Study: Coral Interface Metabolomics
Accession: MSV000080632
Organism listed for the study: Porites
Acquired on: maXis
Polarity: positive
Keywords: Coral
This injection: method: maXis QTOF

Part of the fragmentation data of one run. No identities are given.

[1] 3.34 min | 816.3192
816.318 / 100; 814.353 / 16; 773.321 / 18; 701.376 / 17;
681.238 / 17; 603.263 / 16; 597.287 / 16; 572.338 / 17;
571.240 / 19; 465.210 / 21; 465.172 / 21; 455.146 / 18;
449.683 / 18; 441.233 / 16; 426.222 / 19; 420.186 / 17;
411.257 / 20; 351.206 / 19; 303.123 / 18; 231.100 / 18;
186.089 / 19; 174.149 / 16

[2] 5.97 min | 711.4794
411.241 / 12; 391.266 / 10; 391.239 / 11; 390.267 / 25;
389.265 / 64; 389.226 / 13; 387.209 / 9; 377.228 / 11;
357.202 / 11; 349.262 / 14; 349.195 / 81; 346.207 / 41;
345.318 / 10; 345.203 / 100; 344.317 / 23; 344.189 / 15;
343.187 / 52; 337.100 / 10; 278.178 / 12; 277.210 / 13;
277.180 / 29; 275.127 / 9

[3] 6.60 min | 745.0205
505.350 / 14; 504.343 / 100; 502.325 / 11; 501.332 / 17;
482.365 / 12; 429.245 / 12; 417.301 / 12; 417.256 / 25;
417.181 / 11; 401.205 / 13; 398.241 / 20; 397.233 / 27;
397.186 / 11; 391.241 / 18; 371.220 / 14; 351.255 / 13;
349.235 / 22; 317.817 / 12; 305.200 / 16; 292.051 / 12;
137.094 / 12; 104.106 / 20

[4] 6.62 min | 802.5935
506.346 / 7; 505.346 / 41; 504.342 / 100; 482.352 / 4;
480.295 / 3; 449.233 / 3; 447.271 / 7; 446.272 / 6;
445.266 / 30; 429.254 / 6; 427.250 / 6; 398.250 / 4;
397.232 / 9; 383.188 / 3; 381.233 / 3; 339.227 / 3;
185.131 / 3; 172.114 / 3; 105.108 / 3; 104.106 / 17;
95.084 / 3; 55.032 / 3

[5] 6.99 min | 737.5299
735.493 / 13; 407.208 / 14; 405.222 / 20; 404.298 / 14;
394.266 / 14; 394.237 / 20; 393.238 / 21; 390.267 / 24;
389.266 / 79; 389.210 / 14; 388.247 / 19; 387.251 / 25;
387.223 / 19; 375.273 / 12; 372.259 / 32; 371.255 / 100;
368.237 / 14; 355.250 / 13; 349.277 / 16; 331.255 / 12;
191.233 / 13; 96.053 / 13

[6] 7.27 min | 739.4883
519.334 / 4; 445.265 / 4; 395.232 / 3; 383.245 / 4;
382.241 / 28; 381.294 / 5; 381.240 / 100; 380.287 / 4;
379.282 / 12; 375.282 / 3; 367.774 / 3; 364.818 / 5;
362.824 / 3; 357.253 / 3; 232.935 / 4; 227.161 / 3;
183.116 / 4; 172.135 / 3; 167.002 / 3; 165.055 / 3;
153.093 / 3; 92.053 / 3

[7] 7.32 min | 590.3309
553.399 / 12; 533.380 / 35; 532.461 / 13; 532.370 / 37;
475.301 / 20; 474.297 / 20; 473.302 / 100; 336.224 / 12;
329.890 / 12; 329.330 / 12; 324.084 / 13; 307.223 / 23;
253.184 / 14; 229.152 / 12; 198.969 / 14; 178.078 / 12;
164.084 / 11; 143.082 / 14; 115.074 / 13; 104.105 / 44;
97.061 / 12; 48.056 / 11

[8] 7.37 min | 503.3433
503.341 / 100; 487.334 / 12; 487.286 / 12; 485.331 / 38;
483.342 / 16; 445.269 / 15; 343.218 / 14; 333.259 / 12;
279.138 / 13; 245.151 / 15; 207.064 / 12; 203.067 / 13;
185.128 / 12; 173.128 / 13; 173.099 / 12; 171.005 / 14;
165.138 / 17; 164.923 / 12; 138.059 / 15; 122.981 / 18;
104.964 / 14; 97.102 / 14

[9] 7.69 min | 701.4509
626.444 / 7; 585.323 / 5; 528.192 / 5; 464.139 / 5;
446.733 / 6; 374.212 / 39; 373.211 / 100; 368.191 / 9;
353.260 / 6; 345.237 / 9; 338.224 / 5; 338.100 / 5;
337.101 / 5; 329.193 / 5; 319.267 / 6; 289.136 / 6;
225.161 / 6; 202.108 / 6; 173.101 / 6; 168.054 / 5;
137.124 / 6; 105.065 / 12

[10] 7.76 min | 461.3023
461.304 / 100; 441.328 / 20; 383.296 / 18; 381.328 / 18;
349.208 / 18; 325.202 / 16; 265.184 / 15; 263.136 / 15;
243.173 / 18; 222.108 / 16; 207.087 / 15; 193.099 / 17;
187.143 / 23; 183.118 / 28; 178.091 / 15; 172.078 / 14;
162.139 / 14; 151.097 / 14; 149.132 / 16; 137.091 / 19;
134.980 / 15; 97.100 / 15

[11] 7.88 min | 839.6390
589.314 / 6; 513.315 / 5; 491.324 / 5; 461.297 / 5;
445.314 / 5; 424.305 / 5; 415.325 / 11; 414.328 / 28;
413.325 / 100; 411.310 / 11; 403.285 / 20; 389.250 / 7;
385.355 / 6; 371.249 / 5; 354.252 / 6; 349.273 / 6;
338.105 / 6; 311.292 / 5; 290.241 / 5; 260.150 / 5;
219.112 / 5; 157.079 / 5

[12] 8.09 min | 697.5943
390.271 / 4; 384.254 / 6; 383.294 / 9; 383.262 / 5;
382.300 / 20; 381.295 / 100; 381.243 / 4; 377.253 / 4;
345.387 / 4; 340.288 / 5; 339.286 / 57; 339.216 / 5;
338.274 / 6; 337.268 / 13; 336.238 / 4; 326.109 / 5;
268.227 / 4; 232.174 / 4; 163.105 / 4; 134.087 / 4;
118.079 / 4; 82.942 / 4
